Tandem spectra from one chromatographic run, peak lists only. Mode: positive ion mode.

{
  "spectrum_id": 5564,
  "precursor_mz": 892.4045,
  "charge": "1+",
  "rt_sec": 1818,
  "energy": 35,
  "MZ": [535.3948,596.4000,614.4301,648.4179,727.3546,745.4556,874.4042,875.4481],
  "y": [0.06,0.18,0.12,0.36,0.17,0.17,1.00,0.04]
}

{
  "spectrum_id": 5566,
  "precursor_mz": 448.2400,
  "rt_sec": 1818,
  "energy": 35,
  "MZ": [194.9903,230.1445,317.1464,412.2373,413.3298,430.2746,431.2413,438.2183,438.9905],
  "y": [0.06,0.59,0.15,0.06,0.04,1.00,0.06,0.20,0.14]
}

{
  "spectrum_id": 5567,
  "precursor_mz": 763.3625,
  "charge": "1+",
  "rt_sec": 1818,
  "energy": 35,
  "MZ": [339.2194,357.3156,370.2592,371.2997,388.3701,389.2614,390.3048,407.1779,449.4343,450.3920,467.4346,468.3566,469.3660,485.3389,486.3801,488.3263,501.3931,512.2427,529.3201,535.3526,536.3549,540.3646,580.3972,581.4187,598.4078,599.3954,600.4479,616.3443,617.4147,648.3977,649.4702,728.3904,729.3156,745.4061,746.4102,747.3813],
  "y": [0.05,0.09,0.05,0.05,0.17,0.25,0.09,0.20,0.04,0.05,0.26,0.24,0.06,1.00,0.24,0.05,0.05,0.04,0.04,0.63,0.19,0.05,0.04,0.08,0.19,0.72,0.23,0.76,0.26,0.93,0.34,0.08,0.04,0.19,0.47,0.19]
}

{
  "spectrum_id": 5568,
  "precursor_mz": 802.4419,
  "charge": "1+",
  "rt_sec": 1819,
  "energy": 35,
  "MZ": [244.1238,281.2963,407.3072,460.3047,504.3207,531.4804,541.3679,542.4633,559.4194,589.2212,603.4612,674.3918,784.6243,785.3891],
  "y": [0.38,0.07,0.07,0.11,1.00,0.06,0.11,0.03,0.67,0.03,0.22,0.05,0.08,0.18]
}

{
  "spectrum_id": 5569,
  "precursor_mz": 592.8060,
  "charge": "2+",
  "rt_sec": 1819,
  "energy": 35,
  "MZ": [248.2216,357.2897,429.2354,444.3337,447.0771,476.3962,477.3559,494.3630,495.3949,510.7807,511.5434,519.9160,520.6122,545.2045,567.0546,575.2997,576.0306,583.9022,584.5289,673.4001,674.3464,691.3875,692.3661,738.4156,739.4659,809.5173,810.6216,828.4813,829.5002,937.5849,938.7003,941.4944,1020.7337,1038.5950,1039.6003],
  "y": [0.06,0.04,0.03,0.03,0.03,0.09,0.04,1.00,0.17,0.07,0.04,0.12,0.05,0.03,0.04,0.14,0.12,0.38,0.36,0.08,0.04,0.87,0.21,0.08,0.04,0.11,0.06,0.14,0.03,0.19,0.10,0.07,0.06,0.24,0.11]
}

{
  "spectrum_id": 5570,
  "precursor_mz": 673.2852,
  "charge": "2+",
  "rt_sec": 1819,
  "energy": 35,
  "MZ": [518.1603,567.0474,584.2093,600.4853,602.2059,615.9238,624.4641,646.4130,647.4627,655.6767,663.9940,700.2099,844.4930,942.5082,975.4619,1071.7410,1101.4978,1103.5085,1199.5354,1200.6090],
  "y": [0.17,0.29,0.04,0.04,0.05,0.25,1.00,0.15,0.04,0.06,0.05,0.07,0.04,0.05,0.09,0.04,0.04,0.04,0.23,0.06]
}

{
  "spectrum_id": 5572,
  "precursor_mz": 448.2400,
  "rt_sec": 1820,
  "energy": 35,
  "MZ": [195.0556,230.0701,317.2141,412.2393,413.3289,430.2744,431.3825,438.3494],
  "y": [0.05,0.58,0.14,0.05,0.03,1.00,0.06,0.17]
}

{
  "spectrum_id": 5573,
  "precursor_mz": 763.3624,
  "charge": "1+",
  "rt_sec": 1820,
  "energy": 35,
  "MZ": [339.2045,357.2255,370.3109,371.2750,388.2670,389.2896,390.3382,407.2075,408.2930,467.3271,468.3301,469.3595,485.4088,486.3898,488.4429,501.3705,517.2798,535.3928,536.3301,540.4330,580.4094,581.4489,582.4841,598.3847,599.4154,600.3708,616.3565,617.4826,648.3740,649.4677,727.4118,728.4415,729.4202,745.4291,746.3882,747.4006],
  "y": [0.05,0.10,0.04,0.06,0.14,0.32,0.12,0.19,0.04,0.23,0.30,0.06,1.00,0.37,0.05,0.04,0.06,0.73,0.24,0.04,0.06,0.08,0.06,0.18,0.80,0.30,0.77,0.30,0.89,0.42,0.04,0.08,0.06,0.19,0.52,0.22]
}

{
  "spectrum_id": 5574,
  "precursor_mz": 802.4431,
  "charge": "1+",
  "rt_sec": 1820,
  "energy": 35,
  "MZ": [244.0669,281.3382,407.3981,443.2928,460.2609,504.3224,531.3765,541.3381,559.4931,603.4803,656.4639,674.3495,783.8768,784.6591,785.6187],
  "y": [0.32,0.03,0.05,0.04,0.06,1.00,0.04,0.09,0.58,0.17,0.10,0.06,0.03,0.07,0.23]
}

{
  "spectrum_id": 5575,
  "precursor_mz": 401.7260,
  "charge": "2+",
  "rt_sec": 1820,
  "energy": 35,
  "MZ": [244.1870,281.0732,299.2335,343.9764,383.3129,384.6357,392.7839,419.0259,446.6375,460.6880,464.6073,504.2989,559.3611,603.3975,656.4213,674.4162],
  "y": [0.44,0.05,0.74,0.03,0.17,0.03,0.13,0.03,0.04,0.03,0.05,0.98,1.00,0.07,0.10,0.03]
}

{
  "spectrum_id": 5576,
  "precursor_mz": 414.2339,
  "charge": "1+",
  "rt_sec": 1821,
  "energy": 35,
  "MZ": [244.1322,245.2039],
  "y": [1.00,0.41]
}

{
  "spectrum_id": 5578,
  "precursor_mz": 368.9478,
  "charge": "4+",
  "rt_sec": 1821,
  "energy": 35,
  "MZ": [347.1385,356.3709,407.2843,408.3200,485.6007,533.9712],
  "y": [0.41,1.00,0.28,0.03,0.04,0.04]
}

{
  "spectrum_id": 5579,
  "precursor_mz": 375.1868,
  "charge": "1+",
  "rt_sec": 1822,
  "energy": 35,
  "MZ": [132.0801,226.0052,243.9813,339.0616,340.0320,357.1375,358.1700],
  "y": [0.04,0.06,0.21,0.08,0.14,1.00,0.05]
}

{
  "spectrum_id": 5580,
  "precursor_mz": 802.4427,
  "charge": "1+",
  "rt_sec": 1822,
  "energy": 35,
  "MZ": [244.2199,407.2432,444.4520,460.4391,504.3651,531.4597,541.3615,559.4300,603.3795,656.4252,674.4772,784.4073,785.4705],
  "y": [0.38,0.04,0.04,0.06,1.00,0.03,0.12,0.89,0.22,0.08,0.07,0.11,0.18]
}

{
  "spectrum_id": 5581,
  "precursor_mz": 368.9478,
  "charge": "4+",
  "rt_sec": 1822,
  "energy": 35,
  "MZ": [347.1156,356.4425,407.2683,408.3208,485.4458],
  "y": [0.35,1.00,0.22,0.05,0.03]
}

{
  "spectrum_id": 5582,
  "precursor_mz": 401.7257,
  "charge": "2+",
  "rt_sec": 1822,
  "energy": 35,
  "MZ": [244.1201,281.2794,299.2470,383.3760,392.6357,393.2705,394.5763,447.0014,504.3131,559.3857,603.4201,656.2528],
  "y": [0.44,0.05,0.69,0.12,0.11,0.07,0.03,0.03,1.00,0.85,0.04,0.07]
}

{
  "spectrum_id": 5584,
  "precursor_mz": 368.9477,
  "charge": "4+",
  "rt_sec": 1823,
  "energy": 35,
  "MZ": [331.1111,347.0493,356.4158,407.2858,408.3137,485.3130,534.0482],
  "y": [0.06,0.40,1.00,0.26,0.04,0.03,0.04]
}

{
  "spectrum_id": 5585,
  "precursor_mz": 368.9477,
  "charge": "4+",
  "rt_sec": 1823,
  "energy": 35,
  "MZ": [347.1120,356.4361,407.2347,408.3244,534.0423],
  "y": [0.39,1.00,0.23,0.06,0.04]
}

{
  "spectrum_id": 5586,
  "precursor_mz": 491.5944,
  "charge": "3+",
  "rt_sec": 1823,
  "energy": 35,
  "MZ": [182.0617,226.0901,281.8298,326.1771,337.2784,346.3278,376.5911,391.7778,407.3788,411.9546,430.1314,435.8936,437.4954,468.1650,476.4992,479.9797,483.1052,498.4669,520.5278,525.0837,534.0552,562.6453,582.6414,589.1014,590.0451,646.7015,651.3489,652.2964,653.1381,655.6336,755.4730,763.4847,782.4891,822.5637,832.4922,1066.6514],
  "y": [0.09,0.12,0.17,0.22,0.08,0.16,0.11,0.09,0.22,1.00,0.14,0.36,0.15,0.48,0.11,0.23,0.10,0.09,0.14,0.07,0.49,0.19,0.34,0.52,0.08,1.00,0.32,0.10,0.30,0.21,0.11,0.07,0.11,0.13,0.09,0.11]
}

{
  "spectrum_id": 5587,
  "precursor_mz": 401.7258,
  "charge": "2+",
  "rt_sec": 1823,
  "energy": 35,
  "MZ": [244.0840,299.2763,378.4585,383.1766,392.8653,446.8819,464.7090,504.2426,559.3762,603.4041,656.4456],
  "y": [0.46,0.77,0.06,0.13,0.15,0.04,0.04,0.97,1.00,0.04,0.12]
}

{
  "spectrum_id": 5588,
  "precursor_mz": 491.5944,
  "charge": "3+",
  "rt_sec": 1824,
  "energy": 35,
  "MZ": [182.0988,226.1148,281.8386,326.4064,346.2732,392.0919,407.3057,408.4013,411.9774,412.9795,430.1016,431.6740,435.8631,437.1974,468.3400,474.3983,480.1040,482.6223,520.3167,534.1534,562.3123,563.1122,576.3508,582.6194,589.1890,646.7668,647.6498,651.3919,652.3239,653.0896,654.1669,655.6513,701.7125,755.4407,782.4660,822.4043],
  "y": [0.10,0.08,0.09,0.21,0.09,0.11,0.21,0.08,0.93,0.08,0.08,0.12,0.45,0.09,0.47,0.07,0.14,0.18,0.09,0.54,0.08,0.08,0.09,0.33,0.44,1.00,0.18,0.39,0.13,0.20,0.07,0.25,0.14,0.09,0.10,0.10]
}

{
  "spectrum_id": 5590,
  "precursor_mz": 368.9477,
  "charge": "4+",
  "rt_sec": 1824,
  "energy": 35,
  "MZ": [331.0403,347.0666,356.3934,407.2898,408.2930,485.5104,533.9452],
  "y": [0.03,0.43,1.00,0.28,0.04,0.05,0.03]
}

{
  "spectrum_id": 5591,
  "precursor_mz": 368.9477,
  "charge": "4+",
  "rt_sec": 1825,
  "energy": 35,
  "MZ": [347.1307,356.4255,407.2867,408.3846,485.5710],
  "y": [0.38,1.00,0.27,0.05,0.03]
}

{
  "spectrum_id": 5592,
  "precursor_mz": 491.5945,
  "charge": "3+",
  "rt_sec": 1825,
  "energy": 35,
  "MZ": [226.1988,281.9687,326.1267,337.3138,346.4875,376.3668,391.9440,403.1129,407.3467,411.9588,416.3429,430.2127,431.4342,435.7972,437.6072,459.4162,468.2455,479.9205,482.2160,498.5119,520.5685,534.1207,562.4417,582.6948,589.0795,646.7051,647.5406,651.4361,652.7798,653.5107,655.6954,702.0595,763.4045,782.4780,822.4988,1066.6571],
  "y": [0.08,0.09,0.10,0.08,0.12,0.16,0.12,0.07,0.18,0.87,0.07,0.06,0.08,0.30,0.09,0.07,0.46,0.24,0.07,0.08,0.10,0.45,0.14,0.31,0.53,1.00,0.10,0.38,0.24,0.09,0.23,0.07,0.09,0.10,0.10,0.10]
}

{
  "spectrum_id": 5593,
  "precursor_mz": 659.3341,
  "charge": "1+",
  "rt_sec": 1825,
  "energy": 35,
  "MZ": [243.0957,258.2402,276.0858,339.2261,353.2134,356.1839,367.1723,373.2732,381.2385,384.2734,390.2231,396.0681,398.9906,413.2005,467.2320,478.3157,484.3265,489.3111,494.5180,495.2171,510.1657,512.3190,526.2681,529.2541,530.4026,546.3041,579.3077,597.4973,606.5780,607.3885,614.1979,624.5001,625.4432,640.6417,641.4290,642.4475],
  "y": [0.14,0.05,0.04,0.09,0.04,0.07,0.10,0.11,0.04,0.22,0.31,0.06,0.04,0.04,0.11,0.40,0.12,0.13,0.13,0.60,0.05,0.60,0.07,0.04,0.04,0.05,0.04,0.07,0.04,0.10,0.06,0.14,0.22,0.04,0.38,1.00]
}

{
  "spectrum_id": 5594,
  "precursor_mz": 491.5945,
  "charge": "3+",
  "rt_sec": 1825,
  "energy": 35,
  "MZ": [226.1812,281.8120,326.2773,337.4988,346.2311,403.2551,407.1821,412.0130,412.9882,435.8428,437.4387,468.2587,469.0265,480.0535,483.3341,520.5480,525.1524,533.9095,534.6630,562.5977,582.3789,583.2599,588.8662,589.6274,646.6459,647.5749,651.4102,652.6891,653.5620,655.7769,701.7642,782.5085,822.6792,823.5061,832.5852,1066.5770],
  "y": [0.10,0.13,0.15,0.09,0.12,0.08,0.22,1.00,0.07,0.48,0.07,0.49,0.08,0.20,0.08,0.10,0.08,0.31,0.18,0.17,0.25,0.14,0.28,0.37,0.96,0.21,0.36,0.31,0.12,0.33,0.16,0.09,0.15,0.09,0.09,0.12]
}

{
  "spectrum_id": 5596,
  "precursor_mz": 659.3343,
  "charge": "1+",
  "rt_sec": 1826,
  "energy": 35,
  "MZ": [243.0353,258.1412,276.1338,339.2769,342.2518,355.2150,356.2250,366.3380,367.1798,373.2868,381.2131,384.2671,390.1287,396.1481,399.2103,413.2693,467.3481,478.3147,482.2773,484.1407,489.3193,494.4202,495.2680,512.3146,526.4195,529.4126,546.3326,579.3199,597.3455,607.2387,614.3278,624.5693,625.4633,640.4250,641.5027,642.3924],
  "y": [0.10,0.05,0.06,0.10,0.04,0.08,0.08,0.04,0.15,0.09,0.08,0.19,0.28,0.07,0.06,0.04,0.13,0.56,0.04,0.12,0.12,0.13,0.71,0.67,0.09,0.04,0.11,0.05,0.10,0.22,0.04,0.20,0.20,0.06,0.45,1.00]
}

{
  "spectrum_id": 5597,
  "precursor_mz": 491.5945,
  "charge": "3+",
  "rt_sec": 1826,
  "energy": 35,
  "MZ": [226.1505,281.7609,326.2408,326.9552,346.3998,373.8361,376.4290,391.9136,407.3520,412.0019,429.9341,431.5238,435.7722,437.5746,460.1606,468.1910,480.0617,482.1288,520.6474,534.0038,562.5596,582.6194,589.1148,637.6979,646.7153,647.6459,651.4213,652.3057,653.1593,654.3199,655.6783,693.7720,701.8732,755.5128,822.5331,1066.5154],
  "y": [0.07,0.16,0.14,0.06,0.12,0.08,0.16,0.07,0.20,0.90,0.09,0.07,0.26,0.11,0.10,0.36,0.20,0.13,0.16,0.49,0.17,0.24,0.46,0.07,1.00,0.13,0.36,0.13,0.31,0.12,0.33,0.07,0.19,0.08,0.11,0.09]
}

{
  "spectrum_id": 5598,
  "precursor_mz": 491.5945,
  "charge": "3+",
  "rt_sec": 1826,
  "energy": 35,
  "MZ": [182.0710,226.1253,281.8410,297.3123,326.2319,326.9055,346.1934,376.4558,402.9744,407.3354,411.9897,431.6897,435.8139,437.4248,460.6033,468.2688,480.0786,482.9954,521.0759,525.0693,534.0731,562.6280,582.7084,589.1337,590.0613,646.7023,647.6237,651.3755,652.6855,653.7026,655.6421,656.5623,701.6418,782.3431,822.4745,1066.6824],
  "y": [0.07,0.09,0.14,0.06,0.14,0.06,0.10,0.10,0.06,0.15,0.90,0.07,0.33,0.09,0.11,0.41,0.11,0.06,0.06,0.06,0.34,0.15,0.24,0.48,0.08,1.00,0.19,0.30,0.24,0.13,0.22,0.06,0.13,0.06,0.11,0.08]
}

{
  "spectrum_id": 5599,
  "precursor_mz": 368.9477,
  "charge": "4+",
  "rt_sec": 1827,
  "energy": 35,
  "MZ": [259.0611,347.1382,356.4666,407.2665,408.2947,534.2142],
  "y": [0.03,0.39,1.00,0.25,0.05,0.04]
}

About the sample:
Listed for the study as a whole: food metagenome, blank sample
MS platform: LTQ-FT (Thermo Fisher Scientific)
This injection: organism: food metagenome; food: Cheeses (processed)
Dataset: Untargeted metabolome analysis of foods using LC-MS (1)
